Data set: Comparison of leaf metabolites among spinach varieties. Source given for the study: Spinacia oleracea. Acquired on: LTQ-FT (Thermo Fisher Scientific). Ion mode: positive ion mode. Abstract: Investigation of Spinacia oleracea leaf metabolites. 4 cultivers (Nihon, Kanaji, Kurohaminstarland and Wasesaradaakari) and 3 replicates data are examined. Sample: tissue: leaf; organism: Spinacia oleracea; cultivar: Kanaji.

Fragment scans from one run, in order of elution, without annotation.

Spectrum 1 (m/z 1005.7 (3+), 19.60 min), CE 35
988.4[1.000]|984.7[0.758]|990.5[0.620]|980.7[0.550]|974.9[0.396]|926.2[0.394]|1417.9[0.344]|965.6[0.344]|969.2[0.315]|963.4[0.289]|962.3[0.239]|1293.8[0.221]|976.5[0.216]|1426.1[0.208]|1211.4[0.195]|968.1[0.189]|985.4[0.183]|1386.9[0.180]|895.3[0.172]|914.6[0.171]|920.3[0.166]|869.7[0.162]

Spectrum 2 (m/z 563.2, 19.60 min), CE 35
534.5[1.000]|533.7[0.990]|400.2[0.562]|531.9[0.499]|533.1[0.318]|545.3[0.266]|475.5[0.252]|554.1[0.229]|432.7[0.226]|541.0[0.207]|307.1[0.201]|476.4[0.192]|443.2[0.130]|393.8[0.098]|381.5[0.091]|541.6[0.085]|384.3[0.077]|520.3[0.073]|506.7[0.068]|535.3[0.068]|497.3[0.067]|391.3[0.061]

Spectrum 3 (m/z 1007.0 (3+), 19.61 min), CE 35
989.2[1.000]|981.6[0.742]|991.4[0.707]|975.7[0.605]|985.7[0.529]|926.9[0.419]|970.0[0.360]|920.9[0.254]|972.3[0.246]|983.1[0.216]|964.1[0.206]|1295.0[0.197]|960.7[0.193]|1427.6[0.153]|915.1[0.144]|976.7[0.138]|1389.7[0.138]|994.9[0.135]|1444.9[0.132]|1304.0[0.131]|1303.3[0.129]|962.7[0.126]

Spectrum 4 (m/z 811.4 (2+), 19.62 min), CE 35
736.8[1.000]|680.2[0.527]|737.4[0.358]|1165.5[0.187]|788.6[0.187]|723.0[0.147]|681.0[0.143]|666.4[0.119]|1164.6[0.083]|1222.6[0.080]|793.9[0.078]|1166.6[0.070]|1066.4[0.069]|727.9[0.052]|995.5[0.042]|793.2[0.038]|1065.4[0.038]|1067.5[0.036]|1221.6[0.036]|665.7[0.033]|1223.6[0.032]|308.1[0.025]

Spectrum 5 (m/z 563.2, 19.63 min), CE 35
534.2[1.000]|533.1[0.301]|553.6[0.179]|418.5[0.171]|432.8[0.164]|532.0[0.140]|545.2[0.134]|531.1[0.113]|499.3[0.108]|535.0[0.107]|474.8[0.095]|401.1[0.094]|476.3[0.088]|315.0[0.062]|500.0[0.061]|391.2[0.061]|491.3[0.058]|469.4[0.052]|421.2[0.051]|484.2[0.051]|475.6[0.049]|400.2[0.044]

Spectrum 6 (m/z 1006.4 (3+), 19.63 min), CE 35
988.7[1.000]|981.0[0.632]|985.3[0.547]|991.0[0.491]|975.5[0.365]|1303.1[0.248]|969.5[0.247]|926.3[0.229]|965.9[0.206]|982.7[0.202]|968.7[0.193]|1388.8[0.191]|979.6[0.182]|920.9[0.166]|960.1[0.149]|920.1[0.147]|962.9[0.146]|1443.3[0.145]|974.9[0.140]|1211.8[0.138]|1444.3[0.134]|951.5[0.129]

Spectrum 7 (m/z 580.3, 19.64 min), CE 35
368.2[1.000]|548.1[0.729]|367.3[0.438]|562.3[0.387]|451.0[0.218]|551.2[0.214]|419.2[0.207]|441.2[0.186]|563.3[0.167]|536.2[0.135]|431.8[0.118]|341.0[0.108]|491.9[0.106]|360.2[0.087]|460.3[0.086]|195.1[0.085]|397.9[0.083]|276.0[0.080]|449.1[0.076]|339.0[0.070]|467.9[0.067]|183.2[0.064]

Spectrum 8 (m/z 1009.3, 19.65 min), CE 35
988.5[1.000]|990.7[0.958]|992.6[0.897]|984.0[0.820]|667.4[0.514]|873.1[0.395]|923.4[0.394]|951.9[0.374]|862.1[0.292]|846.8[0.259]|509.0[0.259]|982.2[0.203]|347.3[0.194]|489.4[0.191]|856.1[0.141]|941.6[0.134]

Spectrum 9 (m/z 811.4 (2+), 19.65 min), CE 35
736.8[1.000]|680.2[0.564]|737.5[0.423]|788.5[0.279]|1165.5[0.206]|722.9[0.203]|680.8[0.162]|666.2[0.135]|1164.5[0.108]|1222.5[0.089]|793.4[0.078]|794.0[0.075]|1066.6[0.068]|728.0[0.061]|1166.5[0.054]|666.9[0.052]|995.4[0.044]|681.4[0.036]|1223.7[0.032]|308.3[0.029]|1065.3[0.028]|1221.4[0.027]

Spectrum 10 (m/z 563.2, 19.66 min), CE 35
533.5[1.000]|534.4[0.589]|531.5[0.304]|544.9[0.236]|553.5[0.201]|400.4[0.167]|532.6[0.158]|207.0[0.127]|485.9[0.083]|307.2[0.077]|542.7[0.066]|506.8[0.066]|225.1[0.066]|438.7[0.062]|343.7[0.061]|496.6[0.059]|525.1[0.054]|386.1[0.054]|421.5[0.053]|513.7[0.049]|474.7[0.048]|459.2[0.048]

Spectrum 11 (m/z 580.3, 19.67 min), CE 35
368.3[1.000]|548.3[0.711]|367.2[0.672]|549.3[0.454]|483.1[0.334]|547.7[0.322]|425.3[0.229]|564.6[0.214]|489.5[0.212]|554.8[0.194]|449.1[0.186]|192.4[0.185]|441.0[0.168]|451.1[0.166]|417.8[0.158]|449.9[0.146]|534.3[0.135]|459.7[0.124]|409.3[0.121]|565.3[0.115]|225.2[0.115]|303.2[0.112]

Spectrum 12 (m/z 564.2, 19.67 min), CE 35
534.4[1.000]|473.9[0.291]|532.4[0.250]|377.5[0.248]|421.2[0.231]|545.6[0.207]|483.3[0.206]|505.7[0.160]|528.1[0.152]|520.1[0.150]|535.6[0.141]|402.1[0.140]|333.3[0.131]|546.2[0.130]|554.4[0.128]|528.7[0.120]|543.2[0.105]|406.4[0.101]|471.7[0.101]|316.3[0.101]|401.4[0.094]|496.6[0.090]

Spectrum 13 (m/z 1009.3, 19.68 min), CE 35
994.1[1.000]|993.3[0.584]|923.5[0.404]|949.4[0.378]|858.6[0.333]|886.9[0.283]|986.5[0.243]|637.0[0.220]|427.6[0.209]|459.3[0.201]|833.0[0.133]|895.3[0.131]|924.6[0.083]|533.0[0.074]|305.3[0.056]

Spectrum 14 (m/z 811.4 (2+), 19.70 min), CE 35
736.9[1.000]|680.2[0.485]|1165.5[0.146]|666.5[0.141]|788.3[0.140]|722.8[0.128]|681.0[0.116]|793.7[0.107]|1222.5[0.068]|1164.5[0.067]|789.0[0.063]|737.9[0.056]|1166.6[0.055]|1066.5[0.048]|723.5[0.046]|753.4[0.043]|995.4[0.042]|802.1[0.039]|1065.5[0.038]|1221.6[0.032]|794.5[0.030]|994.4[0.029]

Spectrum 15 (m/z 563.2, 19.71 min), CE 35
533.6[1.000]|534.5[0.422]|531.5[0.268]|400.3[0.232]|553.7[0.209]|532.7[0.157]|433.5[0.143]|475.2[0.133]|401.0[0.122]|535.1[0.121]|554.5[0.113]|440.7[0.109]|432.3[0.097]|545.4[0.087]|476.0[0.085]|468.1[0.080]|207.3[0.069]|210.2[0.066]|411.0[0.066]|474.2[0.064]|343.4[0.061]|458.1[0.061]

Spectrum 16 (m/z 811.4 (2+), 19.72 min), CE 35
737.0[1.000]|680.5[0.620]|736.4[0.537]|788.4[0.251]|1165.5[0.222]|679.7[0.215]|722.7[0.191]|1164.5[0.160]|666.1[0.159]|793.6[0.116]|1222.5[0.109]|1066.4[0.078]|1221.5[0.067]|1065.4[0.066]|727.8[0.064]|666.9[0.053]|681.3[0.047]|1166.5[0.046]|723.5[0.045]|728.5[0.040]|753.4[0.039]|995.4[0.038]

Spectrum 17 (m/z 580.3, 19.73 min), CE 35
368.3[1.000]|367.2[0.429]|548.2[0.410]|505.1[0.138]|562.2[0.135]|492.3[0.133]|195.2[0.110]|336.2[0.082]|568.7[0.073]|394.3[0.072]|551.8[0.069]|513.9[0.063]|418.4[0.062]|550.9[0.061]|242.3[0.060]|277.1[0.056]|273.3[0.053]|451.2[0.050]|419.5[0.045]|570.9[0.041]|390.1[0.040]|449.1[0.036]

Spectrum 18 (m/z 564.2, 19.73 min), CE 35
534.4[1.000]|542.8[0.644]|475.9[0.495]|554.8[0.367]|535.5[0.317]|518.5[0.284]|547.2[0.254]|460.3[0.239]|553.2[0.202]|503.1[0.190]|474.1[0.162]|549.3[0.156]|344.6[0.150]|401.4[0.144]|439.4[0.133]|483.9[0.132]|400.1[0.129]|506.2[0.125]|451.3[0.118]|465.3[0.115]|443.1[0.109]|458.1[0.105]

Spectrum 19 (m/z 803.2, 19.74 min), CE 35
784.9[1.000]|728.8[0.914]|789.8[0.646]|780.7[0.595]|680.5[0.550]|786.3[0.511]|729.6[0.459]|777.7[0.443]|769.5[0.429]|721.8[0.428]|672.5[0.418]|791.8[0.404]|705.1[0.334]|553.7[0.331]|787.0[0.326]|681.6[0.316]|490.9[0.232]|715.4[0.223]|732.3[0.222]|482.5[0.217]|674.3[0.214]|617.5[0.212]

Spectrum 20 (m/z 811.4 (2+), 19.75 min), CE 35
737.0[1.000]|680.2[0.435]|788.5[0.207]|1165.5[0.161]|666.2[0.160]|722.9[0.158]|793.9[0.130]|680.9[0.126]|736.3[0.125]|1164.6[0.082]|1222.5[0.080]|1066.5[0.063]|728.0[0.054]|1166.5[0.051]|995.5[0.048]|1223.6[0.039]|1065.7[0.036]|1221.4[0.032]|994.4[0.031]|667.0[0.028]|738.0[0.024]|681.6[0.024]

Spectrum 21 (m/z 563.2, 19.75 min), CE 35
533.6[1.000]|534.5[0.917]|400.9[0.233]|531.6[0.206]|554.2[0.175]|431.9[0.161]|544.3[0.134]|484.2[0.124]|475.3[0.107]|536.7[0.104]|550.1[0.091]|532.5[0.087]|476.4[0.083]|511.9[0.078]|326.7[0.078]|433.0[0.076]|553.6[0.075]|545.3[0.075]|511.0[0.069]|541.5[0.066]|382.4[0.063]|402.2[0.062]

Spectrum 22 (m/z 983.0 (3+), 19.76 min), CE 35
951.8[1.000]|964.9[0.875]|967.3[0.730]|905.4[0.642]|942.5[0.505]|897.1[0.484]|1290.0[0.425]|957.6[0.410]|965.7[0.346]|1136.3[0.335]|1281.4[0.329]|1193.5[0.292]|928.0[0.283]|946.0[0.282]|896.2[0.269]|1306.5[0.262]|903.2[0.257]|959.1[0.240]|1137.2[0.228]|1270.8[0.186]|1194.4[0.184]|1307.5[0.180]

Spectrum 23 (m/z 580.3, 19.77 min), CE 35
368.3[1.000]|367.1[0.601]|548.4[0.550]|551.0[0.543]|555.3[0.312]|562.3[0.243]|369.7[0.236]|571.1[0.224]|482.4[0.172]|533.4[0.168]|472.6[0.164]|519.9[0.150]|459.1[0.132]|195.0[0.130]|505.1[0.127]|549.2[0.127]|538.7[0.125]|536.2[0.120]|335.2[0.117]|498.5[0.106]|563.5[0.091]|547.8[0.088]

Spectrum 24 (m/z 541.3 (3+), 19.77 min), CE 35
736.5[1.000]|491.4[0.108]|509.6[0.086]|497.9[0.043]|525.7[0.036]|737.4[0.035]|679.7[0.028]

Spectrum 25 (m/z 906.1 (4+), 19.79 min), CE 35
1121.6[1.000]|1088.7[0.839]|1115.9[0.573]|1082.5[0.413]|1170.6[0.262]|1159.7[0.247]|1126.8[0.176]|1092.6[0.154]|1142.5[0.150]|1122.3[0.148]|1164.7[0.148]|1105.6[0.147]|873.6[0.143]|878.4[0.141]|1145.2[0.138]|1075.8[0.134]|1039.9[0.132]|1109.7[0.128]|1115.2[0.125]|1153.3[0.121]|1147.8[0.096]|1083.5[0.096]

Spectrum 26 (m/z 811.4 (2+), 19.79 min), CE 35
736.7[1.000]|680.2[0.719]|737.4[0.346]|788.5[0.218]|1165.5[0.208]|723.0[0.179]|666.7[0.152]|681.0[0.147]|1222.5[0.080]|1164.5[0.080]|1066.5[0.079]|1166.5[0.066]|665.8[0.063]|793.3[0.060]|995.5[0.058]|728.4[0.053]|1065.5[0.051]|794.0[0.048]|1223.5[0.043]|994.5[0.040]|1221.7[0.029]|802.0[0.028]

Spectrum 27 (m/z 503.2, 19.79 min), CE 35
379.4[1.000]|422.1[0.947]|413.1[0.829]|485.5[0.627]|484.7[0.538]|414.1[0.443]|302.6[0.404]|407.7[0.344]|479.1[0.324]|404.4[0.309]|341.1[0.308]|479.8[0.299]|494.2[0.250]|331.1[0.227]|370.3[0.226]|347.2[0.211]|330.2[0.203]|243.5[0.161]|405.3[0.156]|325.1[0.153]|463.4[0.146]|476.1[0.136]

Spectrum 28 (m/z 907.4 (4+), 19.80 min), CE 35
1121.9[1.000]|1122.6[0.963]|1089.4[0.916]|1116.4[0.826]|1171.4[0.536]|1160.4[0.457]|1132.9[0.329]|1083.6[0.324]|1083.0[0.316]|1165.0[0.196]|891.2[0.177]|1154.3[0.175]|1110.3[0.161]|1165.6[0.150]|1126.8[0.147]|878.9[0.135]|874.5[0.122]|1077.3[0.122]|1017.4[0.099]|1085.0[0.095]|1170.1[0.092]|1088.6[0.087]

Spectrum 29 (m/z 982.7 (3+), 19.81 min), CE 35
965.1[1.000]|965.9[0.912]|952.3[0.701]|958.1[0.671]|967.7[0.548]|946.8[0.542]|962.1[0.528]|903.5[0.483]|905.7[0.393]|1138.6[0.385]|897.2[0.361]|941.4[0.330]|1401.4[0.324]|1173.1[0.318]|1308.5[0.303]|945.7[0.302]|1281.7[0.277]|1410.2[0.257]|1054.0[0.230]|1418.6[0.229]|1392.1[0.228]|1236.0[0.221]

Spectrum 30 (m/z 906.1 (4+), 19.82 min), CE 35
1121.6[1.000]|1088.7[0.475]|1082.7[0.292]|1115.6[0.224]|1126.4[0.209]|1159.6[0.193]|1109.8[0.192]|890.6[0.148]|1132.5[0.139]|1170.9[0.136]|1077.0[0.125]|1170.0[0.121]|1116.5[0.103]|1131.8[0.102]|1115.0[0.101]|1117.6[0.091]|888.9[0.090]|1164.8[0.084]|1157.1[0.080]|874.5[0.075]|1076.3[0.068]|1106.3[0.066]

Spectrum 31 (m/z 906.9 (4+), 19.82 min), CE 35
1122.2[1.000]|1121.5[0.395]|1115.8[0.371]|1088.8[0.363]|1171.0[0.292]|1165.1[0.271]|1083.5[0.255]|1116.5[0.159]|1089.4[0.153]|1132.8[0.150]|1160.3[0.121]|1109.9[0.118]|890.9[0.109]|1040.7[0.100]|1126.5[0.099]|1153.7[0.098]|1159.6[0.090]|878.3[0.081]|1154.5[0.071]|1082.6[0.068]|1123.0[0.067]|1076.8[0.067]

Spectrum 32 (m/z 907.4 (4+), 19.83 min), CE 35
1122.4[1.000]|1089.2[0.541]|1116.1[0.398]|1171.3[0.325]|1083.2[0.277]|1121.7[0.167]|1160.2[0.154]|1165.5[0.145]|1116.8[0.134]|1133.4[0.117]|1132.7[0.113]|1126.9[0.105]|891.1[0.093]|1077.5[0.086]|874.1[0.079]|1083.8[0.073]|1127.7[0.073]|1110.7[0.071]|1159.2[0.068]|1154.5[0.068]|1073.5[0.066]|846.0[0.062]

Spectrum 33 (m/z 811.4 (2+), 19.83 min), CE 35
736.8[1.000]|680.6[0.484]|737.5[0.256]|679.9[0.223]|788.5[0.201]|1165.6[0.161]|666.2[0.157]|1164.7[0.118]|722.9[0.108]|1222.6[0.095]|794.1[0.078]|1166.6[0.062]|667.0[0.060]|1066.4[0.056]|802.0[0.050]|727.8[0.049]|728.7[0.045]|793.2[0.044]|995.4[0.043]|1065.5[0.043]|1221.6[0.031]|308.3[0.030]

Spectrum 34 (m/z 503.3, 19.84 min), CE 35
422.0[1.000]|485.2[0.550]|493.8[0.441]|413.4[0.401]|379.0[0.247]|370.3[0.234]|459.3[0.230]|395.2[0.215]|347.1[0.192]|407.5[0.183]|424.5[0.176]|333.1[0.175]|209.1[0.167]|293.7[0.159]|479.2[0.149]|298.1[0.145]|358.9[0.130]|414.2[0.126]|191.3[0.118]|487.6[0.115]|445.2[0.110]|422.8[0.098]

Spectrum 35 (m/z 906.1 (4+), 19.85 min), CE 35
1121.7[1.000]|1115.5[0.363]|1170.8[0.330]|1088.7[0.315]|1082.7[0.195]|1164.9[0.193]|1159.7[0.182]|1132.4[0.167]|851.6[0.114]|882.0[0.103]|1110.3[0.103]|1153.4[0.093]|1120.3[0.089]|1116.3[0.087]|1042.6[0.087]|1083.8[0.066]|1150.5[0.063]|1117.2[0.062]|1524.9[0.059]|1127.0[0.058]|1148.0[0.057]|1039.7[0.057]

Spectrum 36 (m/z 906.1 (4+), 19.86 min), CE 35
1121.3[1.000]|1170.5[0.281]|1159.5[0.279]|1115.5[0.245]|1164.4[0.221]|1088.4[0.181]|1082.3[0.175]|841.2[0.149]|1132.0[0.144]|1109.8[0.096]|1450.4[0.096]|1078.2[0.095]|1150.2[0.095]|1125.6[0.087]|874.1[0.075]|1072.5[0.067]|1123.0[0.065]|1074.7[0.064]|855.2[0.063]|840.3[0.060]|1092.1[0.058]|1046.0[0.055]

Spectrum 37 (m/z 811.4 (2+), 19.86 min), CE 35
736.8[1.000]|680.2[0.553]|737.5[0.329]|788.5[0.237]|681.0[0.186]|1165.6[0.171]|666.5[0.169]|793.6[0.156]|723.2[0.143]|1164.7[0.108]|1222.5[0.098]|1066.4[0.079]|728.0[0.076]|722.5[0.051]|1166.6[0.047]|665.9[0.042]|1065.5[0.040]|995.4[0.039]|994.3[0.035]|1221.5[0.035]|794.6[0.029]|1067.7[0.025]

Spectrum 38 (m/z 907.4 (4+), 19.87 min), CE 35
1122.3[1.000]|1089.2[0.423]|1116.2[0.285]|1171.4[0.281]|1083.3[0.228]|1133.0[0.158]|1160.4[0.156]|1165.5[0.147]|874.3[0.104]|1116.9[0.096]|1110.4[0.075]|1159.7[0.062]|1082.6[0.062]|878.5[0.059]|1121.0[0.059]|1154.1[0.058]|1127.3[0.056]|1115.5[0.055]|869.9[0.052]|891.2[0.052]|1077.1[0.050]|1079.4[0.049]

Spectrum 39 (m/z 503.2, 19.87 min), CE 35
421.7[1.000]|485.0[0.600]|347.1[0.289]|379.2[0.261]|414.7[0.209]|470.7[0.185]|372.2[0.184]|437.2[0.181]|363.3[0.152]|431.3[0.142]|390.6[0.133]|404.4[0.122]|336.5[0.121]|467.0[0.118]|478.8[0.118]|481.7[0.115]|287.1[0.110]|449.2[0.108]|408.1[0.108]|355.5[0.095]|487.0[0.094]|459.3[0.094]

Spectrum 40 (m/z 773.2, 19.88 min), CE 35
317.1[1.000]|449.1[0.099]|478.7[0.096]|641.1[0.096]|302.2[0.059]|359.1[0.058]|611.0[0.048]|553.7[0.032]|300.9[0.025]|640.3[0.024]

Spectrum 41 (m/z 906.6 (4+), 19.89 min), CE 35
1121.6[1.000]|1088.5[0.561]|1115.5[0.277]|1159.8[0.254]|1170.7[0.204]|1082.5[0.200]|1076.9[0.169]|1164.8[0.164]|1039.6[0.156]|1126.1[0.147]|1072.9[0.140]|1153.9[0.139]|1144.7[0.135]|878.6[0.131]|1132.4[0.112]|1169.7[0.110]|1105.9[0.100]|1110.2[0.096]|829.1[0.090]|1116.5[0.083]|874.4[0.078]|1051.0[0.076]

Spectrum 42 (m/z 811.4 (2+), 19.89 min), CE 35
736.8[1.000]|680.2[0.587]|737.5[0.270]|788.4[0.249]|1165.5[0.200]|666.2[0.160]|722.7[0.156]|1222.5[0.115]|1066.5[0.113]|1164.6[0.110]|680.9[0.100]|1166.4[0.076]|793.8[0.073]|793.1[0.062]|728.1[0.055]|1065.4[0.052]|666.9[0.051]|723.5[0.049]|308.1[0.043]|553.8[0.036]|801.9[0.034]|994.5[0.032]

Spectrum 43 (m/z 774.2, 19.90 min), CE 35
318.2[1.000]|317.1[0.845]|641.9[0.475]|612.1[0.202]|301.1[0.167]|450.2[0.165]|640.9[0.150]|480.3[0.109]|360.4[0.105]|755.6[0.104]|594.2[0.098]|461.2[0.078]|449.2[0.071]|592.8[0.069]|707.3[0.067]|611.4[0.059]|259.3[0.058]|598.3[0.057]|684.7[0.055]|302.1[0.055]|492.2[0.050]|687.2[0.050]

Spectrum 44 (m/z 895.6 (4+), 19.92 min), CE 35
1106.9[1.000]|1074.0[0.429]|1107.6[0.327]|1101.2[0.323]|1155.8[0.242]|1067.9[0.221]|1150.1[0.162]|1145.0[0.156]|1117.8[0.145]|1143.9[0.138]|1068.6[0.126]|867.1[0.105]|1116.9[0.102]|859.1[0.089]|1150.8[0.083]|1138.8[0.079]|1111.4[0.079]|879.5[0.078]|1080.0[0.072]|1074.8[0.070]|1105.6[0.069]|1064.4[0.067]

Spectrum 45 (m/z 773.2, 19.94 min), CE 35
317.2[1.000]|640.9[0.166]|479.0[0.096]|449.2[0.093]|611.2[0.066]|359.1[0.056]|302.2[0.054]|461.1[0.035]|301.1[0.029]

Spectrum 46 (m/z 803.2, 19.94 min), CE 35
347.1[1.000]|332.1[0.118]|509.0[0.103]|670.9[0.103]|479.0[0.081]|641.1[0.078]|389.1[0.071]|729.4[0.044]|785.9[0.028]|658.6[0.027]

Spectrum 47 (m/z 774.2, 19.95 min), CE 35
317.1[1.000]|318.1[0.548]|642.0[0.246]|756.4[0.140]|480.0[0.129]|755.4[0.126]|449.5[0.102]|641.2[0.101]|598.6[0.096]|302.1[0.092]|754.0[0.078]|332.1[0.072]|479.0[0.067]|301.2[0.062]|303.1[0.053]|511.0[0.052]|597.8[0.052]|359.1[0.051]|413.8[0.039]|556.2[0.039]|684.8[0.038]|692.0[0.037]

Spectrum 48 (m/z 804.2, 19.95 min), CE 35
347.1[1.000]|348.2[0.882]|390.1[0.219]|480.1[0.192]|673.2[0.163]|641.3[0.118]|716.0[0.114]|509.3[0.109]|389.2[0.098]|729.6[0.096]|491.3[0.085]|671.7[0.079]|786.1[0.068]|642.0[0.067]|333.1[0.065]|782.1[0.057]|332.1[0.053]|492.2[0.052]|670.7[0.050]|479.1[0.045]|359.3[0.035]|647.8[0.035]

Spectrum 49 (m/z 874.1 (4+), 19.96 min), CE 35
1078.9[1.000]|1045.6[0.472]|1078.2[0.369]|1127.5[0.256]|1072.8[0.181]|1089.3[0.159]|1116.7[0.146]|845.9[0.123]|1040.5[0.097]|1039.5[0.093]|1460.4[0.080]|1084.1[0.065]|809.4[0.062]|858.3[0.061]|1110.7[0.051]|1121.8[0.050]|974.3[0.049]|1030.2[0.044]|1136.4[0.043]|1034.0[0.042]|1074.6[0.042]|1049.5[0.041]

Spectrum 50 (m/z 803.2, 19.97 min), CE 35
347.2[1.000]|479.1[0.259]|389.2[0.192]|641.1[0.135]|332.1[0.122]|509.0[0.116]|670.8[0.086]|491.2[0.052]|331.1[0.022]|317.1[0.020]

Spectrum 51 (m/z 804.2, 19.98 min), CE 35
347.1[1.000]|479.1[0.170]|348.2[0.166]|389.1[0.152]|670.9[0.120]|332.1[0.087]|641.0[0.083]|509.0[0.058]|480.0[0.055]|642.1[0.052]|671.8[0.038]|333.2[0.031]|510.0[0.028]|729.4[0.027]|331.3[0.027]|390.2[0.026]|492.3[0.022]|491.2[0.022]

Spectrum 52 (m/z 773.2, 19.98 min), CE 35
317.2[1.000]|640.7[0.224]|754.4[0.209]|449.2[0.176]|752.5[0.150]|479.0[0.138]|301.9[0.112]|461.3[0.099]|440.3[0.090]|491.3[0.072]|761.3[0.070]|685.5[0.066]|521.4[0.062]|508.5[0.060]|503.0[0.060]|525.2[0.057]|755.3[0.057]|395.6[0.054]|341.2[0.053]|329.1[0.048]|300.9[0.041]|596.2[0.040]

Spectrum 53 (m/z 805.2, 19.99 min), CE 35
347.0[1.000]|348.2[0.588]|349.1[0.562]|672.9[0.227]|389.1[0.225]|480.9[0.204]|642.8[0.191]|391.2[0.183]|479.3[0.166]|390.2[0.145]|510.8[0.115]|730.7[0.104]|333.1[0.102]|641.8[0.101]|689.2[0.101]|480.1[0.093]|493.3[0.090]|461.3[0.084]|788.4[0.080]|665.2[0.079]|649.1[0.074]|715.3[0.074]

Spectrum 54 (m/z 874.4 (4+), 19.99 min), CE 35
1078.8[1.000]|1078.2[0.372]|1045.9[0.352]|1127.9[0.238]|1045.2[0.234]|1089.4[0.180]|1116.8[0.153]|1039.7[0.125]|1072.9[0.109]|1121.9[0.093]|1127.2[0.073]|1072.3[0.073]|1083.6[0.073]|1116.0[0.071]|1079.9[0.062]|1460.2[0.060]|850.1[0.057]|1040.8[0.053]|1029.4[0.051]|1049.7[0.046]|809.4[0.045]|837.3[0.044]

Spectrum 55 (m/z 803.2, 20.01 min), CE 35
347.1[1.000]|389.2[0.228]|479.0[0.215]|509.0[0.129]|332.2[0.128]|670.8[0.126]|641.0[0.106]|491.1[0.043]|359.0[0.022]

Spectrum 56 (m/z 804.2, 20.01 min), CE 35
347.1[1.000]|670.9[0.097]|332.1[0.086]|508.9[0.056]|479.1[0.050]|389.1[0.049]|641.1[0.037]|491.1[0.021]

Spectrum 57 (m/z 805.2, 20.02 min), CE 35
347.1[1.000]|349.2[0.976]|348.1[0.901]|389.1[0.717]|479.6[0.568]|481.0[0.526]|391.1[0.524]|673.2[0.514]|769.8[0.491]|390.0[0.456]|642.7[0.319]|333.2[0.294]|671.3[0.253]|318.3[0.240]|557.0[0.240]|561.5[0.224]|334.2[0.223]|643.4[0.157]|773.2[0.156]|332.1[0.141]|260.2[0.141]|649.0[0.135]

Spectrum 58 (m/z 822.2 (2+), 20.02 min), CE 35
1186.9[1.000]|649.0[0.767]|841.2[0.297]|347.1[0.127]|421.1[0.098]|583.1[0.080]|476.1[0.057]|640.1[0.054]|756.1[0.037]|594.1[0.037]|487.2[0.028]|332.1[0.026]|410.2[0.022]|495.1[0.021]|568.1[0.021]|467.2[0.020]

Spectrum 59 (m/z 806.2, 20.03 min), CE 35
348.1[1.000]|347.2[0.403]|715.4[0.348]|482.2[0.189]|673.9[0.181]|349.9[0.155]|390.1[0.149]|349.1[0.128]|744.9[0.112]|787.9[0.112]|789.8[0.103]|672.3[0.100]|732.3[0.095]|681.6[0.088]|549.2[0.085]|492.3[0.081]|463.4[0.074]|511.3[0.073]|716.0[0.069]|643.2[0.062]|331.2[0.062]|510.0[0.057]

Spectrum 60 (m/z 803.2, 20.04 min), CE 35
347.1[1.000]|479.1[0.276]|389.1[0.201]|641.0[0.147]|509.0[0.124]|332.1[0.120]|670.8[0.096]|491.2[0.054]|331.4[0.037]

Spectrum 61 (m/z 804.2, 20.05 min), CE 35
347.1[1.000]|479.0[0.182]|389.1[0.175]|670.8[0.145]|641.0[0.132]|332.2[0.113]|508.9[0.099]|348.2[0.054]|491.1[0.046]|480.1[0.042]|521.1[0.024]|390.1[0.022]

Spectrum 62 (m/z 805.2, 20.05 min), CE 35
347.0[1.000]|348.0[0.503]|349.2[0.486]|479.2[0.383]|672.9[0.316]|481.1[0.299]|642.8[0.260]|389.1[0.202]|480.1[0.194]|766.1[0.168]|334.2[0.157]|787.3[0.139]|511.2[0.133]|391.1[0.109]|641.7[0.107]|345.2[0.075]|230.2[0.075]|491.2[0.068]|414.0[0.065]|333.2[0.059]|317.1[0.053]|728.3[0.050]

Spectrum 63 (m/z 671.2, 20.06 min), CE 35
347.0[1.000]|508.8[0.067]|332.2[0.043]
